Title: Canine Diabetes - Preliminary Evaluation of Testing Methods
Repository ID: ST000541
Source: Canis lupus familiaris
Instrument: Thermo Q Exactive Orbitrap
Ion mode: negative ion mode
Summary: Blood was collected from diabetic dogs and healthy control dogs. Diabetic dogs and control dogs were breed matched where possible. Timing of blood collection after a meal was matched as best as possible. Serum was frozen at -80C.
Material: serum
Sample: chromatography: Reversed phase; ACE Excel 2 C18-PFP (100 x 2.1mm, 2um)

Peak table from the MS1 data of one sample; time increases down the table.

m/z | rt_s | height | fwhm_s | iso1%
271.2277 | 838 | 3.9e4 | 4 | -
90.9331 | 838 | 8.6e4 | 67 | -
132.0566 | 838 | 4.5e4 | 14 | -
205.9662 | 838 | 4.5e4 | 13 | -
149.0466 | 838 | 4.3e4 | 6 | -
157.0517 | 838 | 4.0e4 | 10 | -
118.0409 | 838 | 3.8e4 | 13 | -
108.0202 | 838 | 3.3e4 | 10 | -
592.3617 | 840 | 2.7e5 | 4 | 43
291.1601 | 840 | 5.7e4 | 4 | 12
260.9160 | 842 | 1.4e5 | 61 | -
92.0835 | 843 | 5.3e4 | 3 | -
626.2763 | 845 | 1.0e5 | 4 | 42
622.3334 | 845 | 7.2e4 | 4 | 30
544.3173 | 845 | 6.2e4 | 4 | -
121.0519 | 845 | 4.7e4 | 11 | -
123.0562 | 845 | 3.7e4 | 4 | -
187.9417 | 847 | 8.8e4 | 134 | -
747.5649 | 847 | 7.9e4 | 63 | -
299.2588 | 847 | 1.5e5 | 3 | 21
247.1701 | 847 | 6.0e4 | 3 | -
196.9215 | 847 | 5.1e4 | 90 | -
239.0593 | 847 | 3.3e4 | 26 | -
92.0838 | 848 | 5.9e4 | 4 | -
361.2050 | 849 | 1.3e5 | 3 | -
120.9965 | 849 | 8.1e4 | 3 | -
174.8869 | 850 | 1.3e5 | 51 | -
252.9032 | 850 | 6.0e4 | 50 | -
116.9632 | 851 | 1.0e5 | 16 | -
271.2277 | 851 | 7.3e4 | 4 | -
182.9001 | 851 | 6.2e4 | 63 | -
638.3667 | 852 | 5.7e4 | 10 | 38
176.8591 | 852 | 3.6e4 | 50 | -
748.5689 | 853 | 3.8e4 | 53 | -
99.9254 | 854 | 2.6e5 | 39 | -
299.2588 | 855 | 2.2e5 | 3 | -
293.1788 | 856 | 2.4e5 | 12 | 17
480.3093 | 857 | 4.3e5 | 3 | 23
599.3195 | 857 | 4.3e4 | 11 | -
580.2353 | 857 | 3.3e4 | 5 | -
212.9107 | 858 | 1.2e5 | 50 | -
185.9159 | 858 | 7.0e4 | 61 | -
509.1239 | 858 | 7.0e4 | 45 | -
117.0603 | 858 | 6.0e4 | 7 | -
208.8246 | 858 | 4.2e4 | 48 | -
199.8508 | 859 | 9.7e4 | 50 | -
92.0837 | 859 | 6.4e4 | 4 | -
898.5790 | 859 | 6.3e4 | 50 | 55
171.8313 | 859 | 5.3e4 | 47 | -
738.5071 | 859 | 4.9e4 | 42 | 52
116.7948 | 859 | 4.3e4 | 7 | -
150.9343 | 859 | 3.8e4 | 93 | -
200.8590 | 859 | 3.8e4 | 18 | -
299.2589 | 860 | 3.0e5 | 3 | 22
256.8461 | 860 | 2.5e5 | 49 | -
648.3880 | 861 | 7.9e4 | 4 | 29
881.6104 | 861 | 5.5e4 | 51 | -
664.4222 | 861 | 5.4e4 | 4 | -
922.5781 | 861 | 4.5e4 | 50 | -
323.2588 | 861 | 4.4e4 | 2 | -
904.5292 | 861 | 3.4e4 | 34 | -
169.8340 | 861 | 1.1e5 | 47 | -
176.8841 | 861 | 5.0e4 | 51 | -
257.8579 | 861 | 4.5e4 | 54 | -
201.9061 | 861 | 3.3e4 | 48 | -
745.5503 | 862 | 1.5e5 | 36 | -
153.8684 | 862 | 1.2e5 | 51 | -
116.9614 | 862 | 1.2e5 | 40 | -
158.9407 | 862 | 3.6e4 | 45 | -
82.9536 | 862 | 3.5e4 | 14 | -
214.8592 | 863 | 8.7e4 | 48 | -
167.8366 | 863 | 7.7e4 | 42 | -
792.5311 | 863 | 3.7e4 | 50 | -
219.8536 | 863 | 3.4e4 | 52 | -
264.8589 | 863 | 3.3e4 | 19 | -
99.9254 | 864 | 2.6e5 | 6 | -
876.5009 | 864 | 3.7e4 | 37 | -
92.0837 | 865 | 6.6e4 | 4 | -
903.5244 | 865 | 6.0e4 | 46 | -
820.5628 | 865 | 4.5e4 | 51 | -
844.5623 | 865 | 3.3e4 | 35 | -
98.9389 | 865 | 1.7e5 | 73 | -
235.1702 | 865 | 1.1e5 | 3 | -
91.0297 | 865 | 5.4e4 | 58 | -
824.5458 | 865 | 3.5e4 | 52 | -
636.3492 | 867 | 2.8e5 | 5 | 31
558.3330 | 867 | 1.9e5 | 5 | 23
708.2801 | 867 | 5.6e4 | 5 | 52
716.2923 | 867 | 4.5e4 | 6 | 43
704.3350 | 867 | 3.4e4 | 4 | -
580.2345 | 869 | 2.5e5 | 4 | 35
548.2969 | 869 | 1.5e5 | 3 | 23
99.9253 | 870 | 2.7e5 | 7 | -
155.8656 | 870 | 8.6e4 | 50 | -
286.9438 | 870 | 4.7e4 | 3 | -
218.8532 | 872 | 2.8e5 | 53 | -
217.8537 | 872 | 1.7e5 | 49 | -
902.5222 | 872 | 1.1e5 | 47 | -
161.9352 | 872 | 1.0e5 | 52 | -
220.8489 | 872 | 9.4e4 | 53 | -
